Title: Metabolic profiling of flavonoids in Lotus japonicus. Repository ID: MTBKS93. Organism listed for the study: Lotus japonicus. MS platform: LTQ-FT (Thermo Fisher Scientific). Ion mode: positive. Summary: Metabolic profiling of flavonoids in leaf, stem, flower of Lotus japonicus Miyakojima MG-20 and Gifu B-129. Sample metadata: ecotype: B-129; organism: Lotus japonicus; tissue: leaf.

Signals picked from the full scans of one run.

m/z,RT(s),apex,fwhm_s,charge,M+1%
266.232,6,4.8e4,8,-,-
609.268,10,1.8e4,8,-,-
249.206,12,5.3e4,10,-,-
266.232,13,4.2e4,5,-,-
266.232,17,4.5e4,4,1,15
380.034,18,7.9e4,3,-,-
249.206,18,4.8e4,5,-,-
562.334,18,2.0e4,21,-,-
376.038,24,6.3e4,7,-,-
304.640,24,1.6e4,6,-,-
272.193,25,5.2e4,3,-,-
266.232,25,4.8e4,10,-,-
570.325,27,2.7e4,3,-,-
1101.654,27,2.1e4,7,-,-
378.035,28,6.4e4,8,1,21
610.271,32,7.9e4,5,-,-
378.035,33,5.7e4,6,-,-
266.232,33,4.6e4,6,-,-
609.268,37,1.8e4,5,-,-
550.848,37,1.6e4,17,-,-
380.032,39,2.0e4,7,-,-
378.035,41,7.0e4,28,-,-
249.206,41,4.9e4,31,1,20
562.333,41,2.1e4,42,-,-
550.847,41,1.8e4,7,-,-
266.232,43,4.8e4,14,-,-
377.042,43,5.7e4,3,-,-
272.189,43,5.3e4,3,-,-
611.286,44,2.7e4,4,-,-
810.390,51,1.1e5,3,-,-
271.188,52,3.9e4,4,-,-
376.038,55,6.3e4,6,-,-
380.032,55,2.2e4,17,-,-
811.919,55,1.9e4,45,-,-
550.848,56,1.8e4,12,-,-
1101.654,57,2.1e4,32,1,67
610.269,58,4.9e4,5,-,-
377.043,59,5.6e4,4,-,-
266.232,62,5.0e4,15,-,-
271.188,62,3.2e4,12,-,-
249.206,63,5.0e4,14,-,-
376.038,66,6.2e4,12,-,-
266.232,66,4.6e4,8,-,-
249.206,68,5.2e4,5,-,-
380.032,68,2.1e4,19,-,-
1126.644,69,2.8e4,4,-,-
378.035,69,6.8e4,8,-,-
235.180,69,1.6e4,12,-,-
570.325,71,2.6e4,3,-,-
271.188,71,3.2e4,6,-,-
376.038,72,6.1e4,6,-,-
272.189,73,4.2e4,3,-,-
249.206,74,4.6e4,6,-,-
266.232,77,4.8e4,3,-,-
1125.641,78,8.5e4,2,-,-
249.206,79,4.5e4,14,1,18
1126.643,80,3.8e4,8,-,-
271.188,80,3.1e4,6,-,-
380.032,80,2.0e4,11,-,-
266.232,82,4.8e4,7,1,18
376.038,83,7.3e4,23,-,-
378.035,83,6.7e4,14,1,14
271.188,83,3.4e4,3,-,-
1118.679,83,1.8e4,15,-,-
1101.655,84,1.9e4,10,-,-
559.362,84,1.6e4,75,-,-
562.334,84,1.6e4,31,2,38
266.232,86,4.5e4,18,-,-
610.273,87,8.3e4,4,-,-
1126.645,88,2.5e4,6,-,-
271.188,89,2.9e4,15,-,-
811.919,90,1.8e4,36,-,-
1101.654,92,1.8e4,6,-,-
379.041,93,4.2e4,2,-,-
249.206,94,4.4e4,7,-,-
550.848,94,1.8e4,39,-,-
1119.686,94,1.6e4,12,-,-
380.032,97,1.8e4,12,-,-
249.206,98,4.1e4,7,-,-
1118.678,99,3.1e4,19,-,-
378.035,99,6.4e4,48,-,-
266.232,106,4.5e4,11,1,15
376.038,107,5.8e4,21,-,-
271.188,107,3.0e4,9,-,-
540.612,108,1.6e4,12,-,-
380.032,109,2.1e4,22,-,-
249.206,109,4.9e4,10,1,15
249.206,114,4.1e4,9,-,-
271.188,116,2.7e4,15,-,-
266.232,117,4.2e4,5,-,-
377.039,118,4.8e4,3,-,-
550.848,118,1.6e4,46,1,36
480.985,119,1.6e4,3,-,-
266.232,120,4.4e4,3,-,-
578.313,120,4.4e4,3,-,-
1101.654,122,1.9e4,11,-,-
249.206,125,3.5e4,4,-,-
376.038,126,5.4e4,9,-,-
540.612,126,1.6e4,6,-,-
266.232,129,4.0e4,12,-,-
249.206,129,3.9e4,6,-,-
610.266,132,7.4e4,3,-,-
377.042,133,6.3e4,3,-,-
480.981,134,1.9e4,4,-,-
376.038,134,5.3e4,10,-,-
271.188,134,2.4e4,5,-,-
378.035,135,4.8e4,8,-,-
377.043,138,4.8e4,3,-,-
266.232,139,3.8e4,8,-,-
610.270,139,7.3e4,4,-,-
271.188,140,2.4e4,4,-,-
249.206,141,3.9e4,12,-,-
561.831,142,1.7e4,17,-,-
1101.654,142,1.6e4,21,1,64
376.038,143,4.8e4,11,-,-
378.035,143,4.5e4,7,-,-
266.232,143,3.8e4,4,-,-
271.188,143,2.6e4,4,-,-
249.206,145,3.9e4,8,1,16
266.232,146,3.5e4,3,-,-
1125.641,147,6.4e4,3,-,-
551.852,147,1.7e4,4,-,-
271.188,147,2.4e4,3,-,-
1125.643,150,6.7e4,3,-,-
266.232,153,4.1e4,8,-,-
378.035,155,4.3e4,7,1,18
249.206,155,3.8e4,8,-,-
1125.648,157,7.4e4,4,-,-
810.391,159,5.9e4,3,-,-
480.981,160,1.8e4,4,-,-
378.035,162,4.3e4,5,-,-
376.038,163,4.6e4,8,-,-
249.206,163,3.5e4,4,1,18
611.289,165,1.7e4,7,-,-
551.854,165,1.9e4,3,-,-
266.232,168,3.0e4,7,-,-
207.158,168,9.1e4,3,-,-
376.038,173,4.2e4,14,-,-
266.232,173,3.2e4,5,-,-
609.270,175,9.3e4,5,-,-
480.985,175,1.6e4,4,-,-
380.032,176,1.6e4,10,-,-
378.035,177,4.2e4,20,-,-
266.232,177,3.0e4,5,-,-
1101.655,178,1.6e4,16,-,-
271.188,179,2.0e4,6,-,-
814.964,180,1.9e4,3,-,-
249.206,181,3.5e4,14,-,-
818.981,183,1.6e4,85,-,-
1125.652,183,6.6e4,5,-,-
249.206,185,3.2e4,4,1,25
376.038,187,4.0e4,13,-,-
266.232,189,3.0e4,8,1,14
377.039,191,3.5e4,3,-,-
378.035,191,3.9e4,6,-,-
249.206,194,3.4e4,8,-,-
376.038,195,3.7e4,8,-,-
378.035,196,3.9e4,3,-,-
266.232,198,2.8e4,5,-,-
249.206,199,2.9e4,5,-,-
266.232,201,2.9e4,3,-,-
570.326,201,1.8e4,6,-,-
561.839,202,3.0e4,60,-,-
249.206,204,3.0e4,5,-,-
266.232,206,3.2e4,7,-,-
378.035,207,4.3e4,13,-,-
1123.640,207,3.5e4,4,-,-
249.206,211,3.2e4,6,-,-
271.188,213,1.7e4,12,-,-
610.265,213,5.6e4,4,-,-
480.986,218,2.7e4,4,-,-
378.035,219,3.7e4,12,-,-
249.206,219,3.5e4,7,-,-
266.232,223,2.8e4,16,-,-
378.035,225,4.0e4,17,-,-
376.038,228,3.8e4,8,-,-
1125.639,231,7.4e4,8,-,-
376.038,232,4.0e4,5,-,-
266.232,232,2.8e4,8,-,-
376.038,235,3.7e4,15,-,-
266.232,235,2.4e4,3,-,-
249.206,238,3.2e4,23,-,-
266.232,239,2.5e4,4,-,-
377.042,242,3.2e4,3,-,-
561.840,243,2.9e4,44,-,-
810.393,243,5.5e4,4,-,-
378.035,244,3.7e4,16,1,23
266.232,245,2.5e4,8,-,-
610.273,245,3.9e4,3,-,-
249.206,249,3.2e4,7,-,-
652.459,252,1.6e4,17,-,-
810.395,257,6.3e4,3,-,-
249.206,257,2.9e4,4,-,-
266.232,257,2.2e4,4,-,-
266.232,264,2.0e4,4,-,-
609.269,264,9.4e4,3,-,-
249.206,265,2.8e4,6,-,-
378.035,266,3.5e4,13,-,-
249.206,269,3.1e4,12,-,-
610.268,274,3.6e4,5,-,-
266.232,276,2.4e4,13,-,-
378.035,279,3.7e4,13,-,-
377.044,279,3.5e4,3,-,-
249.206,280,2.3e4,7,-,-
810.390,281,2.6e4,3,-,-
480.984,282,1.7e4,3,-,-
376.038,282,3.4e4,16,-,-
380.033,285,4.6e4,4,-,-
570.325,285,4.3e4,26,2,80
611.290,286,1.6e4,3,-,-
213.018,287,1.9e4,4,-,-
378.035,290,2.6e4,15,-,-
213.018,290,2.5e4,4,-,-
208.039,290,1.9e4,6,-,-
280.993,292,3.6e4,4,-,-
296.971,292,3.5e4,11,-,-
463.405,293,2.6e4,14,-,-
571.329,293,1.6e4,6,-,-
213.018,294,2.3e4,4,-,-
1123.677,294,1.8e4,6,-,-
296.970,295,4.0e4,4,-,-
208.039,295,2.6e4,6,-,-
528.384,295,1.9e4,12,-,-
810.417,296,9.8e4,3,-,-
426.929,296,2.3e4,17,-,-
257.977,297,1.9e4,10,-,-
629.840,297,1.6e4,11,-,-
455.418,298,2.6e4,3,-,-
213.018,298,4.0e4,5,-,-
570.827,298,3.0e4,8,-,-
499.882,298,2.6e4,11,-,-
315.941,298,2.6e4,10,-,-
280.993,299,4.7e4,6,-,-
814.987,299,2.9e4,22,-,-
816.984,299,2.9e4,14,-,-
333.158,299,2.5e4,20,-,-
480.984,299,1.7e4,11,-,-
818.983,300,1.9e4,10,-,-
296.971,301,3.9e4,6,-,-
811.418,301,1.6e4,11,-,-
299.964,303,3.7e4,9,-,-
208.039,304,2.3e4,5,-,-
376.038,311,2.3e4,5,-,-
213.018,313,3.0e4,6,-,-
208.039,314,2.3e4,5,-,-
609.281,315,8.9e4,16,-,-
810.415,315,3.3e4,16,2,78
280.993,315,3.2e4,4,-,-
480.984,315,3.0e4,4,-,-
315.941,315,2.9e4,4,-,-
208.039,316,2.2e4,4,-,-
296.970,317,3.8e4,4,-,-
570.827,318,3.2e4,13,-,-
816.986,318,2.5e4,5,-,-
814.988,318,2.0e4,4,-,-
426.929,318,2.0e4,11,-,-
315.941,319,4.1e4,5,-,-
213.018,319,3.5e4,5,-,-
273.954,319,1.7e4,5,-,-
296.971,320,5.7e4,6,-,-
257.977,321,2.1e4,6,-,-
280.993,322,5.1e4,6,-,-
315.941,323,3.5e4,4,-,-
208.039,323,3.1e4,7,-,-
213.018,324,3.9e4,3,-,-
315.941,325,2.8e4,5,-,-
1123.677,332,8.2e4,4,1,53
1139.603,332,7.4e4,5,-,-
1123.640,333,4.0e4,2,-,-
1141.658,333,6.4e4,7,1,30
569.827,333,2.1e4,7,-,-
288.165,334,2.5e4,6,-,-
290.847,336,3.1e4,4,-,-
432.768,337,3.1e4,5,-,-
434.766,338,1.6e4,4,-,-
206.886,338,1.6e4,4,-,-
690.595,338,1.6e4,4,-,-
776.556,339,3.4e4,6,-,-
692.594,339,2.7e4,6,-,-
608.633,339,2.2e4,4,-,-
760.581,339,2.1e4,5,-,-
858.519,339,1.9e4,5,-,-
676.620,339,1.7e4,5,-,-
850.488,339,1.7e4,4,-,-
842.546,339,1.6e4,4,-,-
682.565,339,1.6e4,5,-,-
448.741,340,4.5e4,7,-,-
618.662,340,4.3e4,6,-,-
700.626,340,3.9e4,6,-,-
534.700,340,3.3e4,7,-,-
292.845,340,2.8e4,6,-,-
684.652,340,2.6e4,6,-,-
770.610,340,2.5e4,6,-,-
768.613,340,2.4e4,6,-,-
364.780,340,2.3e4,8,-,-
928.505,340,2.3e4,5,-,-
280.818,340,2.3e4,5,-,-
860.517,340,2.1e4,6,-,-
844.543,340,2.1e4,5,-,-
686.649,340,2.1e4,6,-,-
774.558,340,2.1e4,5,-,-
522.674,341,2.8e4,4,-,-
786.584,341,4.3e4,6,-,-
616.664,341,3.9e4,6,-,-
702.623,341,3.5e4,6,-,-
870.546,341,3.4e4,6,-,-
526.757,341,3.1e4,6,-,-
868.548,341,3.0e4,5,-,-
954.508,341,2.4e4,4,-,-
938.533,341,2.2e4,4,-,-
854.572,341,2.1e4,6,-,-
852.575,341,2.0e4,5,-,-
952.509,341,1.6e4,6,-,-
450.739,341,7.0e4,3,-,-
374.809,342,9.5e4,6,-,-
532.703,342,4.7e4,6,-,-
460.768,342,4.5e4,6,-,-
784.587,342,3.9e4,6,-,-
878.577,342,3.7e4,5,-,-
376.807,342,3.3e4,6,-,-
206.886,342,2.4e4,5,-,-
442.796,342,2.3e4,7,-,-
778.641,342,2.2e4,5,-,-
864.602,342,2.2e4,4,-,-
862.603,342,2.2e4,6,-,-
358.835,342,2.1e4,7,-,-
872.543,342,1.7e4,5,-,-
528.756,342,1.7e4,4,-,-
274.872,342,7.5e4,3,-,-
714.649,342,3.2e4,3,-,-
626.693,343,7.7e4,6,-,-
544.729,343,6.7e4,5,-,-
710.654,343,6.5e4,6,-,-
794.615,343,5.9e4,5,-,-
628.691,343,5.6e4,5,-,-
712.652,343,5.2e4,5,-,-
796.614,343,4.1e4,6,-,-
880.574,343,3.8e4,5,-,-
576.797,343,2.9e4,4,-,-
694.680,343,2.8e4,6,-,-
828.682,343,2.8e4,5,-,-
628.779,344,5.2e4,4,-,-
660.758,344,4.8e4,4,-,-
744.719,344,4.1e4,4,-,-
746.718,344,3.1e4,4,-,-
712.741,344,2.8e4,4,-,-
408.874,344,2.6e4,6,-,-
630.778,344,2.6e4,4,-,-
544.818,344,2.3e4,4,-,-
492.835,344,2.0e4,5,-,-
460.857,345,3.9e4,5,-,-
746.806,345,2.9e4,4,-,-
286.956,346,2.1e4,6,-,-
572.906,347,2.0e4,6,-,-
610.862,347,1.6e4,5,-,-
378.982,348,6.3e4,2,-,-
820.900,348,1.6e4,7,-,-
296.066,349,3.0e4,4,-,-
534.950,350,4.8e4,7,-,-
569.826,351,2.7e4,12,2,67
378.035,352,3.3e4,8,-,-
279.048,355,6.4e4,2,-,-
249.037,356,2.4e4,4,-,-
810.414,357,3.9e4,13,2,96
377.043,357,4.3e4,3,-,-
1123.677,358,3.9e4,7,1,86
376.038,358,3.3e4,13,-,-
543.132,358,2.3e4,6,-,-
381.079,359,4.6e4,6,-,-
227.558,359,1.8e4,5,-,-
506.208,360,1.6e4,4,-,-
249.206,360,1.6e4,4,-,-
389.165,362,3.6e4,7,-,-
1204.794,363,2.3e4,7,1,59
490.177,363,1.6e4,7,-,-
564.213,364,5.7e4,6,1,19
504.192,365,2.2e4,7,-,-
395.095,365,1.8e4,5,-,-
249.206,370,2.3e4,3,-,-
496.990,372,2.0e4,2,-,-
249.206,374,2.7e4,4,-,-
609.270,374,5.5e4,3,-,-
307.042,374,2.9e4,4,-,-
1141.657,376,5.5e4,13,-,-
377.042,376,2.3e4,3,-,-
378.035,376,2.9e4,9,-,-
249.206,376,2.6e4,4,-,-
609.267,377,6.6e4,3,-,-
395.095,377,1.9e4,7,-,-
1142.660,378,3.1e4,5,-,-
569.826,379,1.7e4,12,-,-
287.163,380,4.0e4,3,-,-
1123.676,380,9.6e4,11,1,66
609.271,381,6.6e4,3,-,-
381.078,381,5.4e4,3,-,-
293.063,382,7.8e4,6,-,-
402.161,383,1.8e4,6,-,-
361.153,383,1.6e4,3,-,-
652.229,384,2.1e4,7,-,-
786.182,385,7.4e4,5,1,25
